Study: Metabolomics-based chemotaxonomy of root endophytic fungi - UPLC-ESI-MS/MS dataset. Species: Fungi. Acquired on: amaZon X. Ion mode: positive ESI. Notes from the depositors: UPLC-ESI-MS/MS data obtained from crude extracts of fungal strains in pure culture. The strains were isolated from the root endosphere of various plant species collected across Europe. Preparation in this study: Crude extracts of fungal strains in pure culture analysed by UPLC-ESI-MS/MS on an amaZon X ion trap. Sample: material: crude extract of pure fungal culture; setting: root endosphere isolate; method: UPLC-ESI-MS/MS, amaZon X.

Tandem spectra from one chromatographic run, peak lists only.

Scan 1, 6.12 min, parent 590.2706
m=572.0004 h=100, m=510.0557 h=54, m=528.0692 h=45, m=554.0170 h=38, m=572.9695 h=30, m=555.0098 h=21, m=529.0620 h=20, m=511.0447 h=18, m=573.9866 h=6, m=512.0469 h=5, m=466.0857 h=4, m=556.0579 h=4, m=547.0371 h=4, m=488.0946 h=4, m=480.0173 h=4, m=448.1034 h=3, m=470.0349 h=3

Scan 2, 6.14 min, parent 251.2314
m=233.0468 h=100, m=221.0417 h=70, m=207.0795 h=19

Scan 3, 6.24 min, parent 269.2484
m=251.0509 h=100, m=233.0600 h=19, m=252.0228 h=11, m=207.1098 h=6, m=221.0879 h=4

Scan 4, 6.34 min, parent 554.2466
m=520.9736 h=100, m=537.0212 h=83, m=535.9957 h=39, m=538.9872 h=36, m=502.9644 h=35, m=522.0065 h=32, m=538.0333 h=24, m=517.9974 h=16, m=507.0461 h=15, m=477.0018 h=15, m=233.0599 h=14, m=503.9614 h=13, m=508.0129 h=12, m=519.0046 h=12, m=475.0257 h=11, m=539.9669 h=11, m=492.9771 h=10, m=522.9987 h=10, m=459.0002 h=10, m=478.0241 h=10, m=449.0244 h=9, m=474.0138 h=8, m=462.0860 h=8, m=534.9976 h=8, m=489.9904 h=8, m=447.0311 h=8, m=460.0372 h=6, m=479.0696 h=6, m=493.9489 h=6, m=540.9778 h=5, m=461.0171 h=5, m=473.0631 h=5, m=519.9926 h=5, m=491.0812 h=5, m=517.0323 h=4, m=492.0200 h=4

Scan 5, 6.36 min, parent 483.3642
m=465.0898 h=100, m=233.0444 h=74, m=466.0800 h=25, m=245.0203 h=16, m=234.0358 h=11, m=439.1134 h=8, m=235.0348 h=6, m=263.0283 h=5, m=467.0907 h=4, m=451.1055 h=4, m=205.0697 h=3

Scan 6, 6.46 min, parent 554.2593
m=420.6847 h=100, m=520.9611 h=86, m=537.0345 h=75, m=421.1714 h=56, m=535.9727 h=46, m=288.0586 h=36, m=522.0057 h=33, m=538.9698 h=30, m=502.9790 h=29, m=538.0430 h=25, m=232.9930 h=24, m=421.6599 h=21, m=535.0417 h=18, m=475.0130 h=18, m=426.9392 h=16, m=477.9941 h=15, m=493.0026 h=14, m=540.0089 h=14, m=477.0098 h=14, m=517.9954 h=13, m=493.9771 h=12, m=508.1045 h=11, m=305.0102 h=10, m=506.9336 h=9, m=489.9282 h=9, m=428.0419 h=8, m=463.0236 h=8, m=519.0009 h=7, m=461.0876 h=7, m=462.0218 h=7, m=497.0698 h=6, m=465.0429 h=6, m=479.0428 h=6, m=473.1320 h=6, m=290.0054 h=6, m=448.9536 h=6

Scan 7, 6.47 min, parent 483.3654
m=465.0818 h=100, m=233.0131 h=62, m=466.0624 h=36, m=464.1668 h=32, m=452.1580 h=31, m=435.1103 h=22, m=467.1273 h=22, m=233.9924 h=17, m=417.1024 h=16, m=244.9956 h=13, m=235.0989 h=10, m=177.0687 h=10, m=451.1008 h=9, m=446.0882 h=9, m=436.1148 h=9, m=448.1730 h=8, m=447.1568 h=8, m=438.0597 h=8, m=364.0591 h=8, m=450.0417 h=7, m=454.0840 h=7, m=439.2066 h=7, m=421.1655 h=6, m=453.2320 h=5, m=365.0458 h=5, m=418.1340 h=5, m=384.9035 h=5, m=269.9978 h=5, m=280.1168 h=4, m=354.0995 h=4, m=363.1723 h=3, m=437.1690 h=3, m=449.3058 h=3, m=427.9594 h=3, m=365.8031 h=3

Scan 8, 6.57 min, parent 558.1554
m=540.0122 h=100, m=496.0568 h=49, m=481.0562 h=37, m=541.0345 h=32, m=497.0433 h=30, m=509.9901 h=28, m=522.0129 h=23, m=528.0359 h=17, m=523.0690 h=16, m=482.0221 h=16, m=511.0518 h=13, m=462.9986 h=11, m=492.0245 h=9, m=498.0583 h=9, m=460.0742 h=8, m=512.0818 h=8, m=478.0323 h=7, m=451.0202 h=7, m=539.0139 h=7, m=495.1096 h=7, m=494.0548 h=6, m=529.0184 h=5, m=524.0289 h=5, m=466.0173 h=4, m=448.2291 h=4, m=503.9836 h=4, m=514.1573 h=4, m=456.0498 h=4, m=462.0214 h=3

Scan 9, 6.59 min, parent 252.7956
m=191.0666 h=100, m=217.0505 h=81, m=235.0294 h=55, m=233.0192 h=14, m=207.0412 h=13, m=205.0614 h=11, m=173.1115 h=9, m=189.0331 h=7, m=221.0486 h=6, m=163.1497 h=6, m=223.0107 h=5, m=215.0528 h=4

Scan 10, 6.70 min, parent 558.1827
m=540.0371 h=100, m=538.0644 h=66, m=539.0807 h=53, m=496.0638 h=53, m=541.0034 h=45, m=481.0682 h=39, m=510.0578 h=35, m=494.0769 h=34, m=497.0817 h=32, m=522.0127 h=26, m=508.0358 h=24, m=479.0811 h=23, m=512.0819 h=18, m=511.0115 h=18, m=526.0299 h=18, m=498.0654 h=17, m=482.0831 h=15, m=495.1299 h=13, m=509.0390 h=13, m=528.0056 h=13, m=513.0594 h=12, m=477.1030 h=12, m=478.0710 h=12, m=480.0015 h=12, m=521.0645 h=12, m=523.0464 h=12, m=461.1002 h=11, m=492.0309 h=11, m=476.0541 h=10, m=463.0947 h=9, m=461.9887 h=8, m=520.0560 h=8, m=526.9951 h=8, m=541.9653 h=8, m=514.0322 h=8, m=524.0166 h=8

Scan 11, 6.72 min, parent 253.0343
m=233.0387 h=100, m=191.0668 h=64, m=217.0861 h=42, m=221.0594 h=33, m=215.0239 h=30, m=235.0400 h=25, m=205.0752 h=25, m=223.0360 h=21, m=234.0336 h=14, m=207.0777 h=13, m=216.0314 h=7, m=173.0789 h=5, m=177.0573 h=3, m=224.1274 h=3

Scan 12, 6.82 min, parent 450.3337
m=414.1344 h=100, m=432.1287 h=92, m=415.0994 h=58, m=320.0966 h=25, m=396.1408 h=22, m=433.0890 h=20, m=304.0393 h=19, m=397.1459 h=18, m=321.1203 h=10, m=416.0957 h=9, m=434.1526 h=8, m=378.1461 h=7, m=316.0639 h=7, m=348.0733 h=7, m=350.0714 h=6, m=260.0486 h=6, m=302.1287 h=6, m=334.1465 h=5, m=287.0883 h=5, m=363.0381 h=5, m=278.0882 h=5, m=431.2284 h=5, m=433.2756 h=5, m=386.2049 h=5, m=303.0904 h=4, m=165.0470 h=4, m=425.7997 h=3, m=406.1997 h=3, m=369.2135 h=3, m=285.9914 h=3, m=409.0856 h=3, m=405.0266 h=3, m=372.2079 h=3, m=300.0707 h=3, m=305.0159 h=3, m=432.7202 h=3

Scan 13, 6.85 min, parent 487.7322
m=469.1641 h=100, m=471.2174 h=68, m=470.2268 h=50, m=363.1478 h=42, m=453.1524 h=25, m=431.2358 h=24, m=451.1461 h=20, m=345.1375 h=19, m=435.0656 h=18, m=343.0607 h=15, m=468.0990 h=15, m=426.0988 h=14, m=452.1804 h=13, m=361.3005 h=13, m=373.1076 h=12, m=169.0783 h=12, m=329.1321 h=11, m=450.0813 h=11, m=467.8901 h=11, m=425.0355 h=11, m=232.9936 h=11, m=317.1552 h=10, m=456.1761 h=10, m=327.0637 h=10, m=433.1995 h=9, m=227.0198 h=9, m=299.1002 h=9, m=185.1098 h=9, m=371.2346 h=8, m=389.1353 h=8, m=403.1013 h=8, m=330.1994 h=8, m=444.1952 h=8, m=423.1295 h=7, m=221.0999 h=7, m=341.0422 h=7

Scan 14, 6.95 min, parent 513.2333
m=387.1618 h=100, m=317.1159 h=24, m=388.1838 h=19, m=443.1548 h=12, m=455.1814 h=6, m=495.2035 h=6, m=444.0750 h=4, m=329.1228 h=4, m=496.1593 h=3, m=403.1965 h=3

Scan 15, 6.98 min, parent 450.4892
m=432.0961 h=100, m=432.9907 h=63, m=414.1432 h=36, m=433.2755 h=31, m=233.0691 h=25, m=431.2019 h=24, m=415.1212 h=23, m=350.0925 h=20, m=320.0542 h=15, m=405.0699 h=13, m=401.0577 h=12, m=304.0418 h=11, m=303.0880 h=10, m=406.1667 h=10, m=416.1825 h=10, m=286.0370 h=10, m=302.1390 h=10, m=395.2451 h=10, m=300.0384 h=9, m=433.9882 h=8, m=402.2094 h=8, m=321.0497 h=8, m=334.0876 h=8, m=426.1356 h=8, m=322.0146 h=8, m=421.1173 h=8, m=434.2073 h=8, m=389.1254 h=7, m=413.1562 h=7, m=192.1376 h=7, m=282.0479 h=7, m=391.0027 h=7, m=396.1013 h=7, m=407.9785 h=6, m=407.1278 h=6, m=404.0325 h=6

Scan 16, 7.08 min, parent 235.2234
m=191.0746 h=100, m=207.1321 h=79, m=189.0831 h=75, m=193.0145 h=49, m=217.0306 h=25, m=165.0371 h=17, m=163.1044 h=17, m=148.9968 h=11, m=215.1781 h=10, m=179.0950 h=10, m=176.0455 h=10, m=219.9145 h=7, m=131.0954 h=7, m=122.0530 h=7, m=159.0524 h=7, m=129.0523 h=6, m=220.1069 h=6, m=160.2090 h=3

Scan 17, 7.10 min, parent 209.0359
m=191.0862 h=100, m=189.0533 h=21, m=164.9872 h=14, m=119.0525 h=12, m=163.0813 h=11, m=173.1469 h=9, m=138.9593 h=7, m=139.1848 h=4

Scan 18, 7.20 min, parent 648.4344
m=391.9187 h=100, m=392.9527 h=38, m=334.9341 h=21, m=364.9438 h=17, m=361.9509 h=11, m=362.8943 h=7, m=488.9955 h=6, m=311.9004 h=5, m=360.8788 h=5, m=320.9131 h=5, m=333.8936 h=5, m=390.8876 h=4, m=520.0121 h=4, m=520.8769 h=4, m=332.9200 h=3, m=440.9638 h=3, m=321.8976 h=3, m=281.0049 h=3, m=414.0543 h=3

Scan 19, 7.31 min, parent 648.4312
m=391.9450 h=100, m=392.9461 h=36, m=334.9453 h=29, m=364.9609 h=19, m=333.9780 h=11, m=361.9202 h=8, m=617.0638 h=7, m=390.0003 h=5, m=393.8932 h=5, m=362.9337 h=5, m=441.0084 h=4, m=335.9551 h=4, m=321.9691 h=4, m=311.8928 h=4, m=390.9801 h=4, m=489.0770 h=4, m=307.9544 h=4, m=310.9262 h=4, m=519.8595 h=4, m=521.0121 h=3, m=365.9523 h=3, m=457.0652 h=3, m=459.0315 h=3

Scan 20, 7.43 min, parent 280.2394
m=180.0413 h=100, m=182.0294 h=13, m=153.0587 h=11, m=181.0131 h=10, m=252.1276 h=5, m=230.0403 h=4, m=148.0705 h=3, m=154.0794 h=3

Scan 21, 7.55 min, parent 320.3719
m=290.0560 h=100, m=291.0820 h=17, m=161.9779 h=17, m=190.0229 h=9, m=272.0265 h=7, m=150.1412 h=4, m=301.0957 h=4

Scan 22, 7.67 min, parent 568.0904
m=320.1092 h=100, m=551.1084 h=28, m=550.1962 h=27, m=271.0528 h=24, m=549.1360 h=22, m=318.0702 h=17, m=548.2802 h=14, m=552.0738 h=14, m=549.9663 h=12, m=522.1664 h=9, m=512.0034 h=9, m=520.8710 h=9, m=478.5219 h=8, m=423.2533 h=8, m=508.1161 h=7, m=457.1458 h=7, m=533.1197 h=7, m=533.9513 h=6, m=477.0978 h=6, m=510.1116 h=6, m=522.8844 h=6, m=538.0562 h=6, m=313.1329 h=5, m=290.1201 h=5, m=547.2124 h=5, m=469.0938 h=5, m=221.0531 h=5, m=170.0560 h=5, m=383.0045 h=5, m=537.1388 h=5, m=468.0765 h=5, m=529.3621 h=5, m=439.0680 h=5, m=320.9501 h=5, m=448.0670 h=5, m=532.3226 h=5

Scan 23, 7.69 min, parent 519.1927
m=500.2133 h=100, m=502.1094 h=97, m=347.1387 h=90, m=474.1613 h=66, m=501.1702 h=56, m=499.1516 h=49, m=483.0502 h=45, m=473.1945 h=41, m=331.9739 h=41, m=271.0724 h=30, m=475.1774 h=28, m=402.0352 h=26, m=391.0164 h=25, m=455.1433 h=23, m=418.0840 h=22, m=489.1098 h=22, m=420.1157 h=21, m=320.0869 h=21, m=346.0088 h=21, m=491.2954 h=21, m=348.0346 h=20, m=361.0186 h=20, m=481.9435 h=19, m=421.2313 h=18, m=472.1058 h=18, m=375.0623 h=17, m=500.9349 h=17, m=395.0751 h=17, m=517.4125 h=16, m=503.0379 h=16, m=485.1893 h=16, m=486.9008 h=16, m=406.1245 h=16, m=374.0646 h=16, m=471.8706 h=15, m=458.3776 h=15

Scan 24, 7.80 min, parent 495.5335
m=387.1631 h=100, m=478.1538 h=56, m=479.2055 h=55, m=477.1925 h=53, m=476.1537 h=37, m=323.0472 h=27, m=367.8974 h=24, m=274.0161 h=22, m=458.1976 h=17, m=274.9841 h=17, m=419.0446 h=16, m=396.1830 h=15, m=437.0735 h=15, m=450.2513 h=15, m=273.0073 h=15, m=467.2684 h=14, m=431.2919 h=13, m=316.9743 h=12, m=462.1745 h=12, m=435.2147 h=12, m=466.2877 h=12, m=397.1104 h=11, m=411.1505 h=11, m=377.0418 h=11, m=432.1947 h=11, m=369.1723 h=11, m=459.2099 h=10, m=324.9489 h=10, m=449.0152 h=9, m=378.1473 h=9, m=420.0377 h=9, m=464.3497 h=9, m=407.2289 h=9, m=196.9750 h=8, m=460.2665 h=8, m=414.2201 h=8

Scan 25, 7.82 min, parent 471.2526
m=453.2115 h=100, m=454.2251 h=38, m=435.1964 h=33, m=401.1439 h=17, m=221.0361 h=11, m=233.0404 h=10, m=417.2761 h=9, m=381.2716 h=9, m=383.0603 h=9, m=251.0657 h=9, m=355.2109 h=9, m=436.2182 h=9, m=271.1642 h=8, m=275.1972 h=8, m=309.0316 h=8, m=452.2349 h=8, m=411.0984 h=8, m=269.2382 h=7, m=215.1447 h=7, m=311.1606 h=7, m=394.1624 h=7, m=455.2484 h=7, m=351.1566 h=7, m=287.1296 h=6, m=281.1097 h=6, m=239.1078 h=6, m=315.1328 h=6, m=400.1743 h=5, m=412.2893 h=5, m=273.0828 h=5, m=409.1612 h=5, m=365.1709 h=5, m=452.0301 h=5, m=415.1657 h=5, m=384.9224 h=5, m=307.0382 h=5

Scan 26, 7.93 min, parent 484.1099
m=466.1373 h=100, m=465.1988 h=46, m=467.0964 h=44, m=356.0499 h=38, m=464.2431 h=23, m=374.0784 h=14, m=179.0471 h=13, m=403.1089 h=12, m=306.0781 h=11, m=330.0172 h=10, m=463.1112 h=10, m=450.2059 h=10, m=368.0713 h=10, m=386.1126 h=9, m=423.1279 h=9, m=413.1042 h=9, m=462.0306 h=8, m=359.0858 h=8, m=465.7371 h=8, m=425.2136 h=7, m=400.0434 h=7, m=374.9325 h=7, m=439.2685 h=7, m=461.3829 h=6, m=422.1848 h=6, m=233.0021 h=6, m=447.2070 h=6, m=424.0193 h=6, m=307.1897 h=5, m=291.0571 h=5, m=457.7436 h=5, m=366.1633 h=5, m=460.5150 h=5, m=444.1149 h=5, m=480.9936 h=5, m=318.0942 h=5

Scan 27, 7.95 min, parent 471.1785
m=453.2164 h=100, m=454.1812 h=43, m=451.1882 h=35, m=435.2706 h=27, m=452.2410 h=24, m=436.2193 h=21, m=221.0646 h=20, m=455.2185 h=16, m=233.0197 h=12, m=307.1723 h=12, m=409.2248 h=12, m=370.0949 h=11, m=433.2448 h=11, m=451.9237 h=10, m=234.1286 h=10, m=371.0865 h=10, m=411.1545 h=9, m=407.0756 h=9, m=426.2110 h=9, m=297.1141 h=8, m=423.2279 h=8, m=417.1296 h=8, m=451.3857 h=8, m=177.1344 h=8, m=390.2184 h=8, m=437.2819 h=8, m=299.2524 h=7, m=434.2346 h=7, m=355.0594 h=7, m=444.1154 h=7, m=344.0251 h=7, m=412.0414 h=7, m=269.1397 h=7, m=341.9330 h=7, m=353.1270 h=7, m=326.1419 h=6

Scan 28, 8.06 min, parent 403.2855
m=359.1525 h=100, m=291.0148 h=52, m=273.0374 h=39, m=360.1292 h=19, m=384.1324 h=14, m=385.1258 h=13, m=386.0984 h=7, m=247.0533 h=7, m=274.0516 h=6, m=292.0149 h=5

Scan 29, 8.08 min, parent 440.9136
m=421.2220 h=100, m=423.2224 h=93, m=405.2286 h=54, m=422.2695 h=42, m=387.2224 h=26, m=403.1835 h=23, m=265.1174 h=22, m=393.2083 h=22, m=424.2269 h=21, m=283.1221 h=21, m=395.3177 h=19, m=365.0127 h=16, m=335.1453 h=16, m=307.1463 h=14, m=329.0820 h=14, m=299.1425 h=14, m=213.0757 h=14, m=285.0497 h=14, m=281.1263 h=13, m=353.1035 h=13, m=199.1098 h=13, m=295.1605 h=12, m=247.0985 h=12, m=271.0986 h=12, m=229.0309 h=12, m=223.1090 h=11, m=369.1379 h=11, m=294.1735 h=10, m=257.1027 h=10, m=323.1687 h=10, m=269.1584 h=10, m=267.0719 h=10, m=404.1780 h=9, m=377.3018 h=9, m=211.0541 h=9, m=173.0915 h=9

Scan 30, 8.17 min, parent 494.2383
m=450.9822 h=100, m=478.9856 h=59, m=451.9932 h=26, m=464.9210 h=18, m=479.8766 h=18, m=292.9760 h=17, m=435.0101 h=15, m=476.0479 h=11, m=480.0950 h=8, m=453.0227 h=7, m=465.9391 h=7, m=476.9958 h=5, m=313.0306 h=5, m=463.9201 h=5, m=436.0468 h=4, m=262.8364 h=4, m=319.8792 h=4, m=449.2988 h=3

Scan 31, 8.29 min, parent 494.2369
m=478.9565 h=100, m=451.0107 h=40, m=480.0019 h=38, m=452.0256 h=18, m=465.0201 h=12, m=466.0392 h=10, m=477.1147 h=10, m=476.0670 h=9, m=435.0190 h=7, m=449.0685 h=6, m=491.9420 h=5, m=475.1329 h=5, m=292.9502 h=4, m=463.9886 h=4, m=436.0382 h=4, m=476.3584 h=4, m=467.1175 h=4, m=474.1819 h=3, m=462.1216 h=3, m=463.2356 h=3

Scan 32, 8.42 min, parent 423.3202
m=405.2083 h=100, m=404.2380 h=34, m=406.1563 h=31, m=387.1729 h=17, m=353.1978 h=16, m=403.2706 h=16, m=283.0781 h=15, m=335.1330 h=15, m=376.2539 h=13, m=394.3654 h=12, m=377.2447 h=12, m=363.2197 h=11, m=177.0424 h=9, m=265.1140 h=9, m=392.1785 h=9, m=199.0466 h=9, m=378.1758 h=9, m=381.0674 h=8, m=352.1212 h=8, m=309.1232 h=8, m=255.0686 h=7, m=251.1745 h=7, m=311.1842 h=7, m=175.0530 h=7, m=280.1461 h=7, m=375.0543 h=7, m=295.1318 h=7, m=334.0295 h=7, m=226.9981 h=6, m=262.1155 h=6, m=407.0544 h=6, m=349.2336 h=6, m=307.0892 h=6, m=243.0357 h=6, m=323.1625 h=6, m=173.0649 h=6

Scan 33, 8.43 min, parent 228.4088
m=184.9901 h=100, m=207.9236 h=79, m=109.2292 h=29

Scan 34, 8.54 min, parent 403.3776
m=359.1465 h=100, m=291.0345 h=23, m=360.1260 h=21, m=273.0413 h=11, m=385.0916 h=8, m=247.0394 h=4, m=232.9983 h=3, m=292.0770 h=3

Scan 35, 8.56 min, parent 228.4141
m=169.0844 h=100, m=209.1370 h=71, m=205.2089 h=50, m=185.0841 h=42, m=157.0356 h=37, m=199.2097 h=34, m=170.1152 h=33, m=183.2099 h=33

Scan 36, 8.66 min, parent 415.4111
m=119.0945 h=100, m=295.0245 h=33, m=133.0320 h=17, m=397.1158 h=11, m=120.0957 h=9, m=276.9973 h=9, m=126.9916 h=7, m=279.0967 h=7, m=246.9611 h=6, m=117.0779 h=4, m=398.2209 h=3

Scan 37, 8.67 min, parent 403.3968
m=359.1460 h=100, m=291.0244 h=55, m=360.1805 h=24, m=273.0293 h=18, m=385.1091 h=15, m=247.0882 h=14, m=292.0580 h=8, m=244.9821 h=5, m=341.1097 h=4, m=386.1119 h=4

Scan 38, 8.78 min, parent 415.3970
m=119.1187 h=100, m=295.0750 h=32, m=397.1537 h=22, m=133.0113 h=14, m=126.9971 h=12, m=398.1878 h=8, m=120.1421 h=8, m=247.0331 h=8, m=277.0425 h=8, m=279.0245 h=7, m=258.8946 h=5, m=278.1562 h=4, m=115.0596 h=3, m=259.1119 h=3

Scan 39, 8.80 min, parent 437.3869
m=303.0663 h=100, m=419.2349 h=73, m=410.2648 h=46, m=417.2635 h=42, m=418.2742 h=32, m=283.1416 h=31, m=391.2474 h=29, m=393.0735 h=28, m=421.3135 h=25, m=407.1563 h=25, m=420.0649 h=24, m=304.0038 h=23, m=400.3278 h=19, m=375.2188 h=17, m=225.0828 h=15, m=273.1201 h=14, m=390.0907 h=13, m=376.1050 h=12, m=267.1157 h=12, m=392.3174 h=12, m=281.1095 h=12, m=279.0887 h=12, m=373.1576 h=11, m=364.1097 h=11, m=395.1341 h=11, m=235.0088 h=11, m=243.1349 h=10, m=377.9647 h=10, m=345.9684 h=10, m=372.1649 h=10, m=317.0640 h=10, m=189.8970 h=9, m=377.0575 h=9, m=133.1445 h=9, m=251.1258 h=9, m=332.0797 h=9

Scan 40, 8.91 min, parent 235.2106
m=189.0573 h=100, m=217.0360 h=69, m=191.0357 h=65, m=193.0018 h=34, m=173.0651 h=32, m=159.0999 h=21, m=207.0490 h=18, m=174.1006 h=16, m=205.1469 h=15, m=148.9281 h=14, m=220.0843 h=13, m=175.0265 h=12, m=171.8663 h=12, m=158.0526 h=11, m=163.0552 h=11, m=186.1153 h=9, m=135.0219 h=9, m=175.9242 h=8, m=176.1037 h=7, m=160.0513 h=6, m=150.9592 h=5, m=131.1088 h=4, m=202.0532 h=3, m=108.0523 h=3
